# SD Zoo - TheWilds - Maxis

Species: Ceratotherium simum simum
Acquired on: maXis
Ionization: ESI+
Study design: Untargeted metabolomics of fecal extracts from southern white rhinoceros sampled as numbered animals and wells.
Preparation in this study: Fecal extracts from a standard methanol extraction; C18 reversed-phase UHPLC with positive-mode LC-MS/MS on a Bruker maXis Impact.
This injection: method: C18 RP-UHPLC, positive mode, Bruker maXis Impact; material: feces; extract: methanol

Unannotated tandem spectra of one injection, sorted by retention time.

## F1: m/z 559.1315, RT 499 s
123.0402 9
181.0842 8
195.0970 6
216.9190 5
251.1266 7
283.1181 5
311.1480 8
312.1486 4
557.2906 4
559.1318 100

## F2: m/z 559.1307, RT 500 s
109.0674 4
123.0426 7
137.0623 6
151.0748 4
201.0807 3
209.0788 4
235.1306 4
253.1062 4
255.1211 4
295.1545 3
296.1556 3
309.1665 3
557.3146 3
559.1315 100

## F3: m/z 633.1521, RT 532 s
123.0415 8
137.0585 5
181.0868 6
197.0753 6
223.0975 5
237.1080 4
239.0882 6
311.1476 4
351.1760 4
353.1664 4
385.1806 5
445.2163 5
451.2386 5
633.1491 100

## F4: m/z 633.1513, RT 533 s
123.0417 5
123.0825 3
164.0767 3
181.0831 3
195.0970 3
223.0923 4
237.1105 10
251.1272 3
255.1234 4
267.1236 3
329.1606 3
357.0708 5
358.0668 3
633.1502 100

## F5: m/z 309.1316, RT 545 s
83.0866 54
88.0758 49
95.0857 75
102.0904 80
125.0955 44
179.0662 63
181.0850 44
221.1123 39
237.1073 40
249.1125 64
251.1224 62
253.1373 63
307.1486 100
309.1304 100

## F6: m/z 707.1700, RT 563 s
123.0402 3
163.0747 2
193.0865 2
195.0983 2
209.0769 2
235.1342 2
237.1116 3
251.1258 2
299.0628 2
307.1508 2
356.0735 3
357.0673 2
705.3694 2
707.1685 100

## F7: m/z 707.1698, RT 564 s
123.0415 4
197.0774 3
209.0787 2
211.0935 3
233.1135 2
237.1089 4
287.0081 2
299.0617 3
301.0585 2
311.1411 3
333.1718 2
361.0224 3
705.3521 3
707.1691 100

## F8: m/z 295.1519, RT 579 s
90.9782 7
123.0422 15
137.0574 16
179.0664 85
180.0715 14
181.0788 8
195.0997 17
205.0814 8
235.0935 26
235.1320 12
237.1094 100
238.1154 11
293.1321 16
295.1505 26

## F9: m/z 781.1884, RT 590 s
123.0413 4
179.0667 3
193.0843 3
209.0779 4
211.0968 2
223.0931 3
239.0914 2
255.1202 3
299.0635 3
355.0732 4
357.0719 2
779.4268 3
779.5162 3
781.1894 100

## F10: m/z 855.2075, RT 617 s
123.0434 8
197.0750 10
216.9223 13
235.1274 9
249.1083 8
267.1255 10
323.1491 9
355.0697 11
356.0721 13
369.1866 8
495.2558 10
853.4648 31
853.5793 12
855.2084 100

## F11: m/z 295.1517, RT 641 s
90.9769 19
123.0413 13
179.0686 100
180.0694 8
181.0818 7
195.0990 24
235.0941 15
235.1300 7
236.0981 4
237.1083 72
238.1122 12
293.1337 13
293.1714 6
295.1553 14

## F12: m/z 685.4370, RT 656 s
123.0404 4
137.0579 3
158.9634 2
181.0846 3
209.0799 2
211.0925 2
226.9516 3
255.1210 2
311.1478 2
325.1637 2
381.1914 3
385.1896 2
683.3483 2
685.4351 100

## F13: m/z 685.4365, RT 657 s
123.0408 2
137.0576 2
158.9622 2
181.0836 2
195.0986 2
209.0789 2
211.0936 2
216.9220 2
226.9497 1
237.1114 3
295.1512 3
329.1584 1
381.1870 2
685.4359 100

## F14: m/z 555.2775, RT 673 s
123.0420 96
158.9661 37
181.0837 78
195.0998 73
197.0803 39
223.0947 42
237.1108 100
251.1233 52
255.1188 36
295.1549 55
309.1670 54
311.1492 37
351.1747 40
553.2924 40

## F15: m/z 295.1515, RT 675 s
90.9765 34
123.0406 12
158.9639 10
179.0676 100
180.0688 8
195.0989 22
221.1158 8
235.0952 28
235.1290 11
237.1083 83
238.1148 9
293.1336 14
293.1721 7
295.1512 14

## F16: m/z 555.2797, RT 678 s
123.0420 100
163.0729 34
181.0827 49
193.0851 44
195.1001 45
209.0768 31
211.0925 41
216.9234 34
226.9519 40
235.1286 32
237.1115 73
251.1251 53
295.1515 59
309.1268 31

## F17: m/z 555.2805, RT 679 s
123.0423 100
137.0592 34
158.9638 36
181.0843 56
195.0998 45
197.0793 34
209.0791 34
216.9222 29
226.9507 35
237.1082 95
251.1268 36
267.1196 26
295.1530 38
553.2896 45

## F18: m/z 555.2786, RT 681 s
123.0421 100
137.0573 73
158.9654 47
179.0669 45
181.0846 66
193.0832 43
195.0979 50
223.0939 54
237.1101 91
251.1273 50
295.1520 54
311.1490 39
553.2581 50
555.2853 40

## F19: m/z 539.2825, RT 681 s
123.0429 30
177.0900 19
179.0661 23
181.0825 20
193.0840 22
197.0779 19
223.0965 21
237.1110 38
251.1270 27
282.2805 100
283.2839 19
295.1544 27
299.3096 21
539.2787 23

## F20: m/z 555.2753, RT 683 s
90.9760 32
123.0419 88
137.0564 44
158.9634 54
181.0828 64
193.0846 44
195.0989 47
209.0792 33
226.9509 61
237.1094 100
251.1266 50
295.1523 53
367.2080 30
553.2746 44

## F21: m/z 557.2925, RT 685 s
123.0419 83
179.0676 47
181.0850 66
195.0982 52
197.0765 45
216.9233 39
226.9489 38
235.1294 46
237.1102 100
251.1234 38
293.1357 36
295.1495 54
555.2804 48
555.3148 36

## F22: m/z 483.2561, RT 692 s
123.0411 39
137.0557 34
179.0673 31
181.0833 45
193.0836 28
195.1001 41
209.0789 34
235.1297 26
237.1082 100
251.1267 30
293.1359 35
295.1524 64
481.2438 37
483.2605 36

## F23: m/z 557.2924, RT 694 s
121.0624 36
123.0419 98
137.0562 38
179.0684 42
181.0822 51
195.0980 39
209.0781 35
216.9198 31
221.1149 32
223.0944 40
226.9516 73
237.1096 100
251.1252 33
557.3003 44

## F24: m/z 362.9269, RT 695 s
90.9774 92
158.9641 100
161.0218 13
179.0668 19
193.0831 20
226.9518 33
237.1104 13
249.1113 12
305.2065 13
307.1139 11
307.1507 13
361.1553 11
361.2346 12
361.2692 13

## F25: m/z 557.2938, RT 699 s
123.0418 100
137.0588 37
158.9642 41
179.0679 39
181.0837 78
195.0986 68
197.0802 57
209.0780 34
226.9518 68
237.1097 70
253.1053 30
295.1518 38
311.1447 36
369.1870 32

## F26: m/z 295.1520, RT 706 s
90.9775 43
123.0406 13
137.0588 5
158.9646 16
179.0686 100
181.0820 6
195.0987 21
235.0925 10
235.1270 5
237.1107 93
238.1131 12
293.1364 8
293.1707 10
295.1499 23

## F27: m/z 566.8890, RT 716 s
90.9773 29
123.0425 17
158.9638 72
181.0861 13
195.0985 8
209.0804 15
226.9515 100
237.1087 17
293.1368 8
295.1525 14
309.1308 9
563.3807 12
564.3787 13
565.3787 8
